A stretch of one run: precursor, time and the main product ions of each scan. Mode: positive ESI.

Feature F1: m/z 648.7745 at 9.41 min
                 Mass    Relative intensity
===========================================
              81.0318                    13
             133.0858                     8
             135.0033                    11
             137.1054                    11
             173.1536                    12
             174.1433                     8
             185.1135                     9
             196.1795                     9
             200.1209                     8
             206.1234                    10
             231.1295                    12
             235.1468                    10
             236.1651                     9
             244.1614                     9
             267.1785                    12
             295.3308                     8
             302.7147                    11
             361.2458                     9
             371.2414                    16
             400.7733                     9
             547.5173                     9
             641.4430                    14
             642.9585                     8
             645.4178                    17
             645.5021                    15
             645.7415                     9
             645.7822                    14
             646.4671                    20
             648.7781                   100

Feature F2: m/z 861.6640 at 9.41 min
                 Mass    Relative intensity
===========================================
             245.0714                     4
             247.8302                     6
             284.2644                     7
             309.2675                     4
             309.2883                     6
             331.2383                     6
             417.3041                     5
             429.7572                     4
             435.2704                     6
             450.8139                     5
             513.3390                     4
             547.2604                     4
             609.8457                     7
             699.5116                     5
             705.7194                     6
             719.4799                     5
             756.4770                     4
             773.4905                     5
             774.5026                     5
             776.4725                     5
             779.5471                    10
             782.7604                     5
             791.5943                     5
             817.7429                     6
             830.0351                     4
             830.5029                     4
             857.6608                     9
             858.0684                    14
             858.5901                     5
             858.6626                     7
             859.0889                     9
             859.6279                    23
             859.9308                     4
             860.0547                     9
             861.6581                   100

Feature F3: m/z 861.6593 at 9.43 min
                 Mass    Relative intensity
===========================================
             141.0957                     5
             150.0820                     4
             180.9940                     4
             208.1391                     4
             228.2330                     4
             244.1646                     5
             277.1515                     4
             309.2706                     4
             310.2792                     4
             311.3006                     9
             370.9612                     3
             435.3139                     7
             487.3645                     3
             592.9061                     4
             697.4586                     6
             743.0096                     3
             765.4783                     3
             777.4857                     4
             779.0433                     3
             793.5769                     3
             803.2181                     3
             804.2220                     3
             804.8649                     3
             835.5244                     4
             857.6115                     5
             857.6607                     4
             858.0915                     5
             858.5753                     5
             858.6830                     4
             858.8325                     4
             859.0919                     6
             859.3096                     7
             859.5636                    14
             859.6608                     8
             860.0703                     6
             861.6631                   100

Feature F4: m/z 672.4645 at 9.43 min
                 Mass    Relative intensity
===========================================
             109.0626                    58
             113.0560                    49
             117.0937                    51
             161.1323                    60
             173.0780                    51
             181.0841                    42
             247.1483                    47
             270.2136                    56
             309.2388                    42
             333.2025                    49
             335.2171                    42
             355.2881                    42
             356.2997                    54
             385.1959                    46
             415.2537                    47
             505.1909                    54
             505.2263                    42
             510.8752                    40
             512.8426                    46
             528.3481                    47
             563.4113                    42
             573.8975                    44
             574.3021                    58
             603.4084                    44
             617.4338                    61
             660.4077                    47
             668.7935                    75
             669.4389                   100
             669.4800                    88
             669.5237                    89
             669.5974                    44
             670.4023                    70
             670.4504                    79

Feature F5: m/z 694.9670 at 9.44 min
                 Mass    Relative intensity
===========================================
              83.0863                    37
              97.1044                    22
             108.0863                    21
             125.0832                    17
             137.1034                    17
             175.1364                    17
             190.9019                    17
             225.2154                    18
             247.8385                    23
             264.2426                    35
             311.2925                    50
             325.2767                    19
             356.8099                    18
             367.2551                    24
             398.2808                    19
             418.2119                    22
             439.2723                    31
             442.3224                    17
             505.3229                    19
             525.3411                    20
             554.3790                    24
             576.9186                    17
             592.3453                    19
             623.4608                    17
             645.5847                    19
             680.0061                    20
             691.4869                    65
             691.7960                    50
             692.3730                    17
             692.4914                    52
             692.5845                    25
             692.9451                    46
             693.1375                    20
             694.9703                   100

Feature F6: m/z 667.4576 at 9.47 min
                 Mass    Relative intensity
===========================================
              87.0402                    44
              95.0865                    44
             123.1173                    46
             132.0751                    44
             181.0776                    56
             229.1612                    63
             265.2045                    54
             267.1779                    81
             270.9755                    47
             273.7017                    58
             299.3207                    59
             319.1134                    49
             345.2253                    42
             346.1617                    49
             379.2325                    64
             383.2126                    44
             497.3322                    61
             525.8342                    58
             552.3712                    41
             583.9112                    68
             612.7670                    49
             621.4053                    47
             644.4704                    46
             662.9261                    47
             663.4675                   100
             663.9307                    51
             664.4378                    76
             664.4815                    59
             664.5383                    47
             665.4354                    42

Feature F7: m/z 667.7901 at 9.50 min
                 Mass    Relative intensity
===========================================
             115.1096                     8
             150.9771                     7
             209.1121                     9
             217.1270                     7
             263.2393                     7
             267.1697                     7
             272.1760                     7
             284.8141                    11
             305.1670                     8
             325.2242                     9
             328.0855                     7
             346.1711                     7
             385.2424                     7
             440.1975                     7
             496.3287                    10
             520.6121                     8
             554.3525                    10
             561.3597                     7
             635.6321                     7
             640.4306                     7
             648.3398                     8
             664.4523                    19
             664.7564                     8
             665.4485                    23
             665.5137                    14
             665.9299                    16
             667.7838                   100

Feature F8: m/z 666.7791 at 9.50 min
                 Mass    Relative intensity
===========================================
              87.0460                    66
              99.1171                    43
             149.0999                    61
             159.1396                    44
             203.0935                    39
             239.0838                    41
             243.1579                    51
             248.1604                    52
             257.1490                    59
             285.8158                    46
             287.1363                    39
             295.2239                    46
             297.1839                    61
             308.2680                    51
             383.1405                    46
             383.2091                    43
             385.2354                    87
             438.8854                    48
             439.2101                    43
             441.3175                    48
             495.2632                    69
             504.3134                    41
             648.3995                    48
             662.2461                    49
             663.3523                    62
             663.4151                    66
             663.4612                   100
             663.9598                    80
             664.3828                    48
             664.4159                    48
             664.4690                    95
             664.9486                    52

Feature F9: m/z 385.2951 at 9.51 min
                 Mass    Relative intensity
===========================================
              90.9765                     9
             165.0897                     5
             185.0296                     5
             196.1564                     7
             219.2080                    10
             339.3514                     9
             378.8317                     6
             383.1212                     6
             383.1926                    10
             383.2913                    17
             383.4458                    12
             385.2930                   100

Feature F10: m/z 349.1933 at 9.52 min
                 Mass    Relative intensity
===========================================
             255.1382                     3
             263.1021                     2
             347.1872                     9
             349.1880                   100

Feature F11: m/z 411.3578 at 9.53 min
                 Mass    Relative intensity
===========================================
              81.0691                     6
              83.0904                     5
             119.0861                     5
             145.1002                     7
             160.9601                     5
             185.1319                     5
             190.8952                     8
             191.0411                     5
             205.1353                     5
             210.0802                     4
             221.1181                     5
             229.1898                     4
             231.1348                     5
             231.2464                     6
             241.0374                     5
             245.0866                     4
             251.1661                     4
             253.1391                     4
             259.0352                     5
             276.2711                     5
             281.1236                     6
             314.3022                     5
             315.3083                     6
             352.2379                     6
             365.1933                     4
             369.1738                     5
             371.2971                     4
             378.0157                     8
             393.2357                     5
             393.3507                     5
             409.2225                     9
             409.3954                     7
             411.3615                   100

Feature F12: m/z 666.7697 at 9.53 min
                 Mass    Relative intensity
===========================================
             108.0876                    39
             175.1329                    59
             206.1394                    33
             227.8105                    36
             247.8389                    45
             293.2015                    43
             307.1879                    42
             311.2994                    41
             313.2019                    36
             321.2659                    32
             384.1422                    33
             413.2702                    39
             471.1428                    33
             495.2737                   100
             551.3425                    41
             552.3533                    66
             599.3731                    45
             608.4037                    33
             609.9680                    32
             621.8718                    38
             632.4524                    37
             643.3323                    47
             655.2164                    58
             663.4505                    34
             664.0965                    37
             665.0895                    39
             665.1389                    37

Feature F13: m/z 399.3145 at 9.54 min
                 Mass    Relative intensity
===========================================
             115.9472                    31
             123.1134                    22
             126.9577                    23
             184.8886                    20
             217.1071                    19
             221.1414                    23
             229.1422                    38
             233.1981                    22
             245.9405                    20
             297.1254                    23
             320.0956                    24
             325.1680                    22
             327.9442                    29
             330.9845                    23
             337.8445                    19
             343.1305                    20
             382.4023                    26
             387.0031                    57
             396.2675                    22
             396.3708                    19
             397.2120                    22
             397.2530                    49
             397.2909                   100

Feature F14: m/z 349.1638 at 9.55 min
                 Mass    Relative intensity
===========================================
             129.0572                    97
             173.0166                    51
             214.0544                    78
             265.1073                   100
             293.1310                    49
             321.2125                    51
             343.2855                    49
             346.0490                    51

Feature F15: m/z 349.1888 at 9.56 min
                 Mass    Relative intensity
===========================================
             151.0764                     4
             222.1122                     3
             255.0382                     3
             306.1706                     3
             347.1662                     3
             347.2248                     3
             347.2623                     4
             349.1856                   100

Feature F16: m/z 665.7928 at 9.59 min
                 Mass    Relative intensity
===========================================
              81.0316                    33
             117.9580                    57
             121.1031                    52
             174.0721                    38
             178.1256                    35
             191.1799                    33
             197.1114                    29
             203.0934                    36
             228.8138                    56
             231.1404                    30
             271.1558                    29
             283.1739                    30
             345.2342                    42
             383.2907                    31
             389.2531                    56
             415.1690                    30
             439.1987                    56
             440.2050                    31
             468.3250                    30
             495.2520                    42
             499.3568                    38
             553.3752                    30
             620.2945                    28
             624.0105                    38
             640.0272                    29
             649.6776                    34
             661.8185                    42
             662.4966                    56
             662.5754                    45
             663.1227                    33
             663.4591                   100

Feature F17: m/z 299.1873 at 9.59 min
                 Mass    Relative intensity
===========================================
             140.9797                     6
             151.0687                     7
             186.9018                     6
             240.1482                     8
             257.1406                     5
             283.1775                    13
             284.0837                    12
             299.1842                   100

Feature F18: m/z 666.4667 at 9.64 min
                 Mass    Relative intensity
===========================================
              81.0291                    23
             115.9631                    24
             123.0731                    18
             186.1206                    44
             217.1056                    20
             220.9991                    24
             233.1720                    27
             250.1183                    24
             262.2246                    17
             279.2300                    20
             296.8805                    30
             305.8736                    31
             309.0510                    17
             401.0505                    20
             438.2910                    17
             438.8039                    17
             485.3343                    21
             497.9900                    26
             545.4279                    17
             619.2862                    18
             641.9391                    19
             648.5599                    17
             663.4436                    46
             663.5155                    27
             663.9835                    23
             664.4562                    41
             666.4636                   100

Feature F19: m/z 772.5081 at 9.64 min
                 Mass    Relative intensity
===========================================
             176.9859                     6
             201.0670                     6
             227.1190                     6
             283.2638                     5
             287.1845                     5
             307.2581                     7
             375.7743                     8
             409.3714                     8
             471.3206                     7
             505.3633                     5
             531.3423                     6
             562.5004                     5
             603.4666                     5
             714.1099                     6
             715.8408                     7
             731.8003                     7
             733.2225                     5
             738.4860                     6
             750.8616                     6
             753.4827                     5
             759.0314                     5
             768.5396                    26
             768.9263                     7
             769.0351                     7
             769.5035                     9
             769.5488                    15
             769.6069                    11
             769.8139                     6
             770.0233                     8
             770.5424                    13
             772.5155                   100

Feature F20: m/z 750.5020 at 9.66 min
                 Mass    Relative intensity
===========================================
             176.7873                     9
             244.1619                     8
             262.2454                     6
             266.8848                     7
             275.1825                     7
             283.2652                     8
             284.2658                    10
             309.2776                    20
             310.2845                     7
             325.2238                     8
             361.1624                     7
             407.0744                     6
             468.3261                     7
             481.2658                     9
             483.3816                     7
             553.3522                     6
             579.3456                     7
             632.9500                    10
             639.4224                     6
             652.9222                     9
             674.4509                     7
             713.1129                     8
             718.4444                     9
             743.0371                     8
             743.8810                    11
             746.5045                    16
             747.1693                     6
             747.5062                    18
             747.7285                     6
             748.5371                    14
             748.8480                     8
             750.4982                   100

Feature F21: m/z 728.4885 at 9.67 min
                 Mass    Relative intensity
===========================================
              81.0319                    11
             137.1056                    11
             170.1166                    12
             214.8760                    11
             217.1115                    13
             238.1311                    12
             244.1674                    11
             257.1947                    11
             283.2731                    30
             298.2677                    12
             341.1306                    12
             399.2519                    11
             435.2109                    11
             438.2805                    11
             487.3878                    12
             487.8438                    14
             558.8274                    12
             569.3939                    14
             587.3588                    14
             668.4610                    11
             685.4327                    25
             696.4414                    12
             713.7263                    10
             725.5143                    31
             725.8113                    20
             726.5079                    21
             726.5836                    18
             726.6746                    11
             728.4930                   100

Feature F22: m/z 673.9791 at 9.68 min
                 Mass    Relative intensity
===========================================
              86.1037                    12
             115.0723                    13
             117.0880                    13
             118.1034                    13
             123.0408                    13
             137.1095                    15
             145.9691                    20
             166.1203                    15
             175.1303                    31
             186.1364                    13
             190.9023                    15
             257.1601                    14
             267.1254                    12
             268.0870                    15
             296.1892                    16
             300.2837                    14
             301.7028                    14
             306.1957                    13
             307.2699                    16
             311.1299                    15
             313.1920                    14
             330.2233                    14
             332.1566                    14
             351.7177                    15
             423.7908                    13
             487.5106                    13
             496.3558                    16
             543.3762                    12
             640.9454                    15
             646.9183                    14
             669.5469                    12
             670.8055                    20
             671.4615                    39
             672.1100                    31
             672.4467                    20
             673.9807                   100

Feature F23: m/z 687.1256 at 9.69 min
                 Mass    Relative intensity
===========================================
             139.0735                    15
             144.0765                    14
             214.1377                    13
             237.1100                    27
             254.9349                    16
             283.2662                    20
             297.9438                    19
             335.1505                    13
             354.1723                    22
             403.2454                    36
             404.2407                    16
             415.7515                    16
             496.2236                    18
             496.3297                    17
             516.3477                    21
             518.8532                    14
             535.3216                    16
             650.4706                    17
             671.0362                    16
             683.4321                    18
             683.4800                    91
             683.9921                    26
             684.4570                    87
             684.9663                    58
             685.1265                    15
             685.3425                    18
             685.4575                    84
             687.1309                   100

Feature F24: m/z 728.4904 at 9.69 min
                 Mass    Relative intensity
===========================================
              95.0914                    11
             108.0826                    13
             123.0570                     9
             151.1078                     9
             161.1086                     9
             173.0792                     9
             195.1233                     8
             283.1512                     9
             283.2641                     9
             298.2806                     9
             309.2518                     8
             311.2959                     9
             312.2925                     8
             321.1719                     9
             421.3339                    11
             429.2753                    11
             458.3157                     8
             650.8364                    11
             670.1045                     9
             678.4437                     9
             679.4727                     8
             685.4258                    18
             692.4583                    10
             695.5308                    13
             724.5106                     9
             725.8615                    12
             725.9983                    15
             726.6337                    13
             728.4833                   100

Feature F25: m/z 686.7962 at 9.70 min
                 Mass    Relative intensity
===========================================
             108.0862                     8
             117.0887                    18
             157.1044                     7
             175.1347                    15
             283.2617                    16
             286.1964                     8
             286.8510                     7
             349.1974                     6
             359.8998                     6
             377.2475                     7
             404.2482                     8
             439.2834                     6
             448.3229                     7
             451.8012                     6
             501.4240                     7
             625.4007                     6
             626.7778                     7
             671.4283                     9
             683.4806                    25
             683.9800                    34
             684.0999                     7
             684.4679                    73
             684.9760                    37
             685.1232                    13
             686.7971                   100

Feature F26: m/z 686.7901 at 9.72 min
                 Mass    Relative intensity
===========================================
              99.0816                     9
             117.0852                    11
             195.1550                     6
             215.1533                     7
             247.1551                     6
             267.1767                     8
             273.1216                     5
             285.1284                     6
             293.7020                     6
             349.1967                     7
             354.2593                     6
             398.9361                     6
             403.2368                     8
             427.1868                     6
             435.2798                     7
             483.2302                     6
             525.8244                     6
             636.2203                     8
             651.4191                     6
             656.8608                     6
             668.0286                     6
             682.9774                     9
             683.4878                    24
             683.8099                     9
             683.9883                    33
             684.3841                     7
             684.4778                    50
             684.7029                     7
             684.9670                    33
             685.1237                     6
             686.7939                   100

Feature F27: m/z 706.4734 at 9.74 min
                 Mass    Relative intensity
===========================================
              88.0473                     7
             203.0540                     9
             271.8376                     8
             307.7068                     7
             311.2016                    10
             346.0770                     7
             351.2117                    12
             370.1185                     7
             375.7394                     9
             376.9121                     7
             435.2758                     8
             454.9728                     8
             461.9680                     8
             532.3538                     7
             628.7706                     7
             648.4291                     7
             650.9470                     8
             664.4742                     7
             698.4922                     7
             702.7881                     7
             702.9532                     7
             703.1372                     7
             703.2188                     9
             703.4760                    17
             703.5491                     9
             703.8036                     8
             704.5103                    36
             704.7003                     7
             704.8069                     7
             706.4723                   100

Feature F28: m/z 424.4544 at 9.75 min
                 Mass    Relative intensity
===========================================
              86.0720                     6
              88.0767                     7
              89.0592                     7
             124.0382                     6
             143.1091                     6
             173.0973                     5
             175.1371                     6
             180.8891                     4
             186.2209                     4
             187.1451                     5
             189.1624                     5
             197.0436                     7
             204.9150                     5
             253.1394                     5
             257.1863                     5
             288.1971                     6
             347.1352                     4
             377.9813                     5
             379.8089                     5
             405.1878                     4
             407.1842                     4
             421.1970                     5
             422.3777                     6
             422.4544                     4
             424.4518                   100

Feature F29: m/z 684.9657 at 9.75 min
                 Mass    Relative intensity
===========================================
             101.0729                    38
             190.9088                    42
             221.1475                    40
             247.8304                    42
             307.2645                    80
             325.2232                    41
             327.1729                    37
             329.1907                    62
             360.2509                    37
             400.2583                    45
             467.2999                    41
             486.2216                    37
             536.4426                    40
             549.7673                    41
             668.5851                    40
             674.4799                    44
             681.4557                    41
             681.9530                    35
             682.3200                    40
             682.4398                    37
             682.4834                    55
             682.9676                   100
             683.1086                    59

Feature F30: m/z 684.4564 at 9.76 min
                 Mass    Relative intensity
===========================================
             117.0890                    39
             137.1064                    38
             186.1223                    69
             206.1629                    38
             227.1898                    39
             235.1572                    43
             248.1578                    48
             262.1961                    39
             311.2210                    47
             331.2286                    43
             335.2372                    39
             358.2176                    44
             363.9262                    49
             389.2510                    51
             427.9681                    39
             487.9892                    41
             505.3378                    42
             563.3779                    42
             673.9611                    46
             680.9855                    42
             681.4741                    42
             682.0197                    46
             682.4709                   100

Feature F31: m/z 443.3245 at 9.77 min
                 Mass    Relative intensity
===========================================
             123.0434                    76
             164.0044                    62
             184.8848                    50
             201.1148                    57
             285.1085                    55
             295.0875                    40
             314.2317                    45
             353.1891                    64
             441.1387                    40
             441.3152                   100

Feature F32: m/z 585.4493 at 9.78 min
                 Mass    Relative intensity
===========================================
              79.0522                     5
             120.9820                     4
             153.1299                     5
             179.0775                     6
             208.9212                     3
             242.1652                     3
             249.0764                     5
             250.0908                     4
             254.0477                     4
             263.0808                     4
             274.1920                     3
             324.1502                     6
             333.1592                     3
             380.0440                     3
             389.3827                     3
             458.3387                     4
             499.7988                     4
             509.2178                     3
             529.3459                     5
             529.3799                     4
             529.4120                     3
             541.3286                     5
             555.3657                     3
             582.2620                     3
             583.3493                     5
             583.4614                     7
             585.4484                   100

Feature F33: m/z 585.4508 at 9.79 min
                 Mass    Relative intensity
===========================================
              81.0300                     2
              85.1008                     2
             101.0733                     2
             125.9906                     2
             137.0595                     3
             190.9012                     3
             193.0909                     2
             201.1416                     2
             209.0746                     2
             257.2392                     2
             271.2824                     3
             280.2649                     2
             303.1848                     2
             307.2663                     1
             319.1348                     2
             337.0059                     3
             337.3428                     2
             339.1609                     1
             347.1741                     3
             416.7898                     2
             417.2629                     2
             448.3577                     2
             449.9282                     2
             460.4070                     2
             467.2493                     2
             529.3469                     2
             546.3442                     2
             563.0128                     3
             570.4066                     2
             573.3936                     2
             574.0651                     1
             582.4658                     2
             583.2917                     3
             583.3798                     3
             583.4526                     2
             585.4499                   100

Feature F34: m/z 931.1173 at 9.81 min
                 Mass    Relative intensity
===========================================
             214.0941                    21
             234.9784                    20
             264.1254                    19
             283.1134                    18
             283.2630                    23
             339.0890                    26
             505.3296                    25
             548.9681                    19
             583.3769                    26
             609.4383                    24
             630.5295                    19
             640.9499                    18
             691.0043                    18
             701.8998                    18
             715.4585                    19
             756.9215                    19
             759.5325                    24
             782.0336                    26
             822.0549                    31
             846.0508                    19
             847.5697                    19
             848.5884                    22
             858.0753                    24
             923.1521                    19
             926.7286                    19
             927.1604                    18
             927.6135                    26
             927.6561                    41
             928.1211                    40
             928.1600                    40
             928.6042                    44
             928.6591                    65
             928.8618                    24
             929.1335                    32
             929.3094                    18
             931.1274                   100

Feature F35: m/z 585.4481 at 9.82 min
                 Mass    Relative intensity
===========================================
              80.9476                     2
              95.0850                     2
             124.0835                     2
             132.0699                     2
             174.1113                     2
             190.8959                     3
             227.0195                     3
             235.1331                     3
             246.0200                     3
             246.8652                     3
             258.8829                     3
             283.2522                     3
             300.2935                     2
             366.1955                     2
             385.3329                     3
             421.2546                     2
             423.1345                     2
             432.3268                     3
             433.2144                     3
             455.1958                     2
             527.3697                     2
             529.3755                     2
             530.2280                     2
             538.5134                     4
             548.3351                     2
             558.0278                     2
             582.1860                     2
             582.5854                     2
             583.2459                     3
             583.3282                     2
             583.3910                     2
             583.4402                     2
             583.8758                     4
             585.4482                   100

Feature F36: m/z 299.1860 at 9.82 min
                 Mass    Relative intensity
===========================================
             172.9710                     5
             184.8928                     4
             187.1034                     8
             223.0882                     5
             251.9033                     5
             253.1835                     4
             257.9165                     4
             297.1560                     5
             299.1821                   100

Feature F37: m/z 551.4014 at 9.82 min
                 Mass    Relative intensity
===========================================
             169.0517                     6
             173.0757                     7
             198.1828                     6
             216.9690                     6
             225.0740                     8
             235.0935                     5
             268.1540                     8
             298.3579                     6
             305.0094                     8
             346.2089                     5
             355.1690                     6
             373.2419                     8
             435.2314                     5
             438.8593                     5
             493.1547                     6
             505.9233                     6
             522.5211                    10
             536.9241                     7
             548.3419                    10
             549.1761                     8
             549.2725                     6
             549.3392                     9
             551.4056                   100

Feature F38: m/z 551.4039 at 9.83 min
                 Mass    Relative intensity
===========================================
              80.9487                     5
              85.1042                    10
             123.0417                     4
             147.0739                     8
             150.0125                     4
             169.0431                     4
             175.1311                     5
             198.1221                     7
             209.0618                     5
             216.1092                     4
             223.0971                     5
             237.1080                     6
             248.9147                     7
             259.1220                     7
             263.0163                     4
             263.2392                     5
             270.3185                     8
             277.0097                     7
             342.1659                     8
             344.3334                     5
             367.1788                     4
             373.2516                     8
             381.2418                     5
             385.0384                     5
             398.9804                     6
             435.2052                     4
             471.3455                     5
             487.3972                     4
             489.2108                     7
             508.4185                     6
             532.0450                     5
             534.5542                     6
             549.0865                     4
             549.3041                     8
             549.3676                     5
             551.4012                   100

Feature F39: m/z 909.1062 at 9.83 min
                 Mass    Relative intensity
===========================================
             108.0890                     9
             175.1374                    11
             217.1125                     7
             225.0034                     7
             279.2323                     6
             283.2594                     8
             309.2793                    11
             331.2426                     8
             409.0735                     9
             477.2290                     7
             501.1735                     9
             624.8734                     7
             641.9779                     7
             738.9444                     7
             745.4982                     8
             748.2236                    10
             792.0155                     6
             815.5101                     7
             822.0168                     8
             825.5336                    14
             827.5553                     9
             830.5541                     7
             850.8198                     9
             882.4326                     6
             887.6634                     6
             900.0878                     7
             900.8715                     7
             905.0990                    11
             905.6058                    21
             906.0460                    10
             906.0971                    22
             906.6037                    21
             907.0672                     9
             907.1257                    12
             907.6007                    20
             909.1059                   100

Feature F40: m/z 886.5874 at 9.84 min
                 Mass    Relative intensity
===========================================
             117.0911                    26
             131.0862                    22
             248.1502                    29
             271.1576                    25
             283.2717                    55
             317.1970                    21
             323.2901                    18
             417.2972                    25
             456.8517                    18
             457.2722                    20
             505.2965                    19
             667.9139                    20
             710.9152                    20
             714.9298                    19
             716.8542                    21
             717.5080                    19
             719.5313                    25
             775.0258                    22
             800.5175                    34
             804.5308                    32
             805.5366                    19
             826.5134                    24
             830.1999                    20
             834.5344                    21
             864.8442                    20
             868.0688                    19
             882.5788                    33
             883.0632                    21
             883.5735                    49
             884.0605                    60
             884.1055                    58
             884.5565                    29
             884.6110                    34
             884.9286                    24
             885.0802                    51
             886.5867                   100
